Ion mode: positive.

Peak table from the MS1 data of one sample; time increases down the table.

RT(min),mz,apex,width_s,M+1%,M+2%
15.82,558.502,2.5e1,7,-,-
15.82,693.694,2.4e1,5,-,-
15.82,694.712,2.0e1,4,-,-
15.83,526.534,5.0e1,4,36,-
15.83,603.554,4.2e1,22,-,-
15.83,243.882,3.9e1,6,-,-
15.83,556.566,3.5e1,9,-,-
15.83,186.979,3.4e1,13,-,-
15.83,702.677,2.8e1,4,-,-
15.83,498.501,2.6e1,4,-,-
15.83,471.323,2.4e1,8,-,-
15.83,518.461,2.1e1,11,-,-
15.83,530.464,1.4e1,8,-,-
15.83,754.717,1.1e1,3,-,-
15.84,662.654,4.8e1,2,-,-
15.84,602.549,4.4e1,7,-,-
15.84,783.567,2.5e1,23,-,-
15.84,383.276,2.3e1,11,-,-
15.84,927.215,2.0e1,5,-,-
15.84,265.961,1.5e1,6,-,-
15.84,530.351,1.2e1,3,-,-
15.85,548.512,5.6e1,30,-,-
15.85,616.567,5.0e1,6,-,-
15.85,607.589,4.3e1,8,-,-
15.85,539.528,3.3e1,18,-,-
15.85,587.529,2.7e1,22,-,-
15.85,601.539,2.1e1,4,-,-
15.85,715.198,1.6e1,7,-,-
15.85,515.540,1.1e1,5,-,-
15.86,623.610,4.1e1,6,-,-
15.86,140.994,4.1e1,16,-,-
15.86,690.681,4.0e1,8,-,-
15.86,595.593,3.8e1,7,-,-
15.86,694.698,2.6e1,7,-,-
15.86,638.650,5.4e1,8,-,-
15.86,630.587,5.3e1,24,-,-
15.86,574.528,5.0e1,8,-,-
15.86,614.555,4.4e1,3,-,-
15.86,593.573,4.3e1,6,-,-
15.86,647.618,3.7e1,6,-,-
15.86,512.515,3.5e1,9,-,-
15.86,597.612,2.9e1,4,-,-
15.86,661.646,2.7e1,5,-,-
15.86,533.488,1.8e1,4,-,-
15.86,385.230,1.5e1,6,-,-
15.87,562.533,6.0e1,6,-,-
15.87,243.887,3.3e1,5,-,-
15.87,633.610,3.3e1,6,-,-
15.87,145.956,2.8e1,12,-,-
15.87,705.707,2.7e1,6,-,-
15.87,689.671,2.0e1,5,-,-
15.87,627.564,1.9e1,4,-,-
15.87,466.425,1.1e1,5,-,-
15.88,782.570,4.5e1,11,-,-
15.88,644.605,4.3e1,7,-,-
15.88,520.483,3.2e1,3,-,-
15.88,494.467,2.8e1,11,-,-
15.88,583.601,2.5e1,5,-,-
15.88,720.724,2.1e1,4,-,-
15.88,705.697,2.0e1,6,-,-
15.88,142.988,1.9e1,4,-,-
15.88,722.738,1.5e1,5,-,-
15.88,114.012,1.3e1,4,-,-
15.89,650.654,5.2e1,5,-,-
15.89,642.583,3.8e1,6,-,-
15.89,631.590,3.1e1,10,-,-
15.89,598.616,2.6e1,13,-,-
15.89,629.581,2.4e1,6,-,-
15.89,673.636,2.3e1,4,-,-
15.89,515.363,2.0e1,6,-,-
15.89,544.487,1.7e1,7,-,-
15.89,497.482,1.4e1,7,-,-
15.90,526.530,4.5e1,21,-,-
15.90,565.541,3.8e1,13,-,-
15.90,661.631,3.5e1,5,-,-
15.90,686.639,3.4e1,5,-,-
15.90,730.717,2.3e1,9,-,-
15.90,703.683,2.3e1,8,-,-
15.91,397.293,5.3e1,5,-,-
15.91,674.654,3.8e1,9,-,-
15.91,575.519,3.7e1,12,-,-
15.91,639.650,2.9e1,7,-,-
15.91,598.502,2.5e1,4,-,-
15.91,655.609,2.3e1,4,-,-
15.91,457.306,2.1e1,3,-,-
15.91,483.475,1.1e1,5,-,-
15.91,650.643,6.0e1,6,52,-
15.91,579.564,4.6e1,8,-,-
15.91,637.638,3.3e1,3,-,-
15.91,558.497,2.6e1,7,-,-
15.91,511.491,1.8e1,12,-,-
15.91,500.507,1.8e1,15,-,-
15.91,226.955,1.7e1,6,-,-
15.91,674.421,1.5e1,3,-,-
15.91,504.452,1.2e1,4,-,-
15.92,602.562,5.8e1,11,-,-
15.92,546.493,3.2e1,13,-,-
15.92,182.964,2.9e1,6,-,-
15.92,525.501,2.8e1,4,-,-
15.92,708.728,1.8e1,7,-,-
